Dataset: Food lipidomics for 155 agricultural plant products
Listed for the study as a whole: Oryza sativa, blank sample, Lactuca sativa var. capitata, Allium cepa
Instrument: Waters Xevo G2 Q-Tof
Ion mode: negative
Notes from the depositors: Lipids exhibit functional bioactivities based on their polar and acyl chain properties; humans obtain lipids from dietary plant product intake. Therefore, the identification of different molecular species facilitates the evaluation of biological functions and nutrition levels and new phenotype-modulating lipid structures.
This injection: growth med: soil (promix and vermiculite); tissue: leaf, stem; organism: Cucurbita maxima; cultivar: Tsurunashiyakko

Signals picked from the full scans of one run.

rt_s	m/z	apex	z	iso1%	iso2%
523	700.498	2.4e2	-	-	-
523	134.035	2.0e2	-	-	-
523	670.455	7.7e2	-	-	-
523	696.470	3.0e2	-	-	-
523	158.980	4.4e2	-	-	-
523	694.437	4.3e2	-	-	-
523	320.715	3.9e2	-	-	-
523	732.451	3.2e2	-	-	-
523	947.788	2.9e2	-	-	-
523	769.419	1.9e2	-	-	-
524	430.631	1.9e2	-	-	-
524	697.487	5.4e2	-	-	-
524	123.054	4.3e2	-	-	-
524	124.055	2.0e2	-	-	-
524	182.837	2.4e2	-	-	-
524	123.060	4.5e2	-	-	-
524	157.934	1.9e2	-	-	-
525	937.525	2.7e2	1	76	-
525	142.883	4.0e2	-	-	-
525	158.973	3.9e2	-	-	-
525	197.807	7.9e2	-	-	-
525	672.470	5.8e2	-	-	-
525	791.440	2.2e2	-	-	-
525	695.462	7.9e2	-	-	-
525	112.999	2.2e2	-	-	-
525	216.911	2.1e2	-	-	-
526	137.038	2.7e2	-	-	-
526	146.966	3.5e2	-	-	-
526	187.945	2.9e2	-	-	-
526	692.443	5.4e2	-	-	-
526	320.721	4.3e2	-	-	-
526	769.440	2.1e2	-	-	-
526	692.435	4.6e2	-	-	-
526	139.008	3.2e2	-	-	-
526	106.041	3.1e2	-	-	-
526	187.940	2.1e2	-	-	-
526	136.053	1.9e2	-	-	-
527	158.976	5.6e2	-	-	-
527	109.037	4.6e2	-	-	-
527	485.286	1.9e2	-	-	-
527	130.042	2.2e2	-	-	-
527	946.775	4.5e2	-	-	-
527	697.481	3.6e2	-	-	-
527	767.414	1.9e2	-	-	-
528	696.473	3.9e2	-	-	-
528	938.508	2.2e2	-	-	-
528	789.403	2.1e2	-	-	-
528	124.049	3.1e2	-	-	-
528	591.603	4.2e2	-	-	-
528	485.294	2.0e2	-	-	-
529	699.498	2.5e2	-	-	-
529	947.778	4.4e2	-	-	-
529	672.483	3.8e2	-	-	-
529	673.483	2.7e2	-	-	-
529	727.412	2.6e2	-	-	-
529	221.839	2.6e2	-	-	-
529	320.715	2.5e2	-	-	-
529	591.619	2.9e2	-	-	-
529	322.715	4.0e2	-	-	-
530	197.806	7.6e2	-	-	-
530	951.523	5.8e2	-	-	-
530	946.778	3.0e2	-	-	-
530	162.842	2.0e2	-	-	-
530	199.804	4.0e2	-	-	-
531	485.283	2.0e2	-	-	-
531	110.040	2.0e2	-	-	-
531	697.486	2.3e2	-	-	-
531	195.813	4.2e2	-	-	-
532	162.840	2.4e2	-	-	-
532	197.810	6.0e2	-	-	-
532	142.880	4.6e2	-	-	-
532	221.848	3.8e2	-	-	-
532	124.054	2.4e2	-	-	-
532	139.006	2.0e2	-	-	-
532	694.444	3.3e2	-	-	-
532	699.484	2.5e2	-	-	-
533	257.818	5.2e2	-	-	-
533	937.529	4.5e2	1	60	-
533	591.616	3.3e2	-	-	-
533	106.040	3.4e2	-	-	-
533	324.714	3.5e2	-	-	-
533	123.056	3.3e2	-	-	-
533	767.423	3.0e2	-	-	-
534	672.474	3.3e2	-	-	-
534	485.283	4.2e2	-	-	-
534	219.847	2.2e2	-	-	-
535	221.840	3.1e2	-	-	-
535	754.438	4.0e2	-	-	-
536	162.837	3.4e2	-	-	-
536	692.445	2.8e2	-	-	-
536	727.421	2.5e2	-	-	-
536	134.034	2.1e2	-	-	-
536	670.459	6.7e2	-	-	-
536	951.501	2.8e2	-	-	-
536	756.441	2.5e2	-	-	-
537	158.977	5.8e2	-	-	-
537	697.478	5.4e2	-	-	-
537	146.964	2.0e2	-	-	-
537	694.456	5.5e2	-	-	-
537	322.720	5.2e2	-	-	-
537	789.397	5.1e2	-	-	-
537	139.003	4.1e2	-	-	-
537	727.405	3.0e2	-	-	-
537	952.529	6.2e2	-	-	-
537	195.810	4.7e2	-	-	-
537	100.931	5.3e2	-	-	-
538	197.808	6.9e2	-	-	-
538	937.543	3.9e2	-	-	-
538	137.032	2.4e2	-	-	-
538	150.070	1.9e2	-	-	-
539	698.491	6.7e2	-	-	-
539	697.484	3.5e2	-	-	-
539	692.438	2.5e2	-	-	-
539	142.884	3.1e2	-	-	-
540	195.815	5.2e2	-	-	-
540	672.463	3.6e2	-	-	-
540	485.286	2.0e2	-	-	-
540	136.049	5.4e2	-	-	-
540	322.711	6.3e2	-	-	-
540	754.446	3.9e2	-	-	-
540	123.058	3.0e2	-	-	-
540	767.407	2.9e2	-	-	-
540	120.056	2.4e2	-	-	-
540	219.853	2.2e2	-	-	-
540	631.636	4.4e2	-	-	-
540	219.844	3.9e2	-	-	-
541	953.520	2.2e2	-	-	-
541	951.512	3.5e2	-	-	-
541	732.431	1.9e2	-	-	-
541	672.472	4.1e2	-	-	-
542	160.843	2.4e2	-	-	-
542	187.941	2.9e2	-	-	-
542	137.036	2.6e2	-	-	-
542	123.055	2.3e2	-	-	-
542	938.527	2.1e2	-	-	-
543	692.447	5.6e2	-	-	-
543	631.649	3.2e2	-	-	-
543	672.462	3.4e2	-	-	-
543	110.038	3.3e2	-	-	-
543	695.471	6.7e2	-	-	-
544	938.559	3.0e2	-	-	-
544	697.489	5.1e2	-	-	-
544	142.881	4.4e2	-	-	-
544	699.498	2.8e2	-	-	-
544	195.814	5.5e2	-	-	-
544	106.040	3.4e2	-	-	-
544	182.837	2.1e2	-	-	-
545	696.476	3.5e2	-	-	-
545	226.897	2.1e2	-	-	-
545	137.033	2.0e2	-	-	-
545	231.932	1.9e2	-	-	-
545	124.054	2.8e2	-	-	-
545	697.474	6.2e2	1	21	-
545	219.849	5.2e2	-	-	-
545	694.455	3.8e2	-	-	-
545	322.717	3.6e2	-	-	-
546	134.035	3.9e2	-	-	-
546	696.461	2.1e2	-	-	-
546	197.810	5.6e2	-	-	-
546	951.511	3.6e2	-	-	-
546	754.440	3.0e2	-	-	-
546	937.544	2.7e2	-	-	-
546	939.522	2.0e2	-	-	-
546	732.455	2.5e2	-	-	-
547	673.485	5.9e2	-	-	-
547	130.042	3.7e2	-	-	-
547	160.839	2.2e2	-	-	-
547	146.966	2.2e2	-	-	-
547	789.405	3.6e2	-	-	-
547	146.879	2.1e2	-	-	-
547	106.042	3.4e2	-	-	-
547	255.819	3.2e2	-	-	-
547	221.847	2.2e2	-	-	-
547	101.936	2.2e2	-	-	-
548	756.458	6.2e2	-	-	-
548	672.676	2.8e2	-	-	-
548	320.714	4.7e2	-	-	-
549	791.415	2.0e2	-	-	-
549	282.922	2.3e2	-	-	-
549	671.664	4.3e2	-	-	-
549	199.807	4.0e2	-	-	-
549	195.810	7.0e2	-	-	-
549	673.476	3.4e2	-	-	-
550	157.930	3.0e2	-	-	-
550	187.940	3.0e2	-	-	-
550	127.049	3.0e2	-	-	-
550	938.547	4.9e2	-	-	-
550	322.717	3.7e2	-	-	-
550	698.489	2.4e2	-	-	-
550	696.474	3.4e2	-	-	-
550	124.051	3.2e2	-	-	-
551	756.447	3.1e2	-	-	-
551	134.037	3.1e2	-	-	-
551	221.845	2.6e2	-	-	-
551	692.435	3.5e2	-	-	-
551	144.883	6.9e2	-	-	-
551	829.703	3.2e2	-	-	-
551	113.002	2.2e2	-	-	-
552	158.979	4.9e2	-	-	-
552	951.501	5.8e2	-	-	-
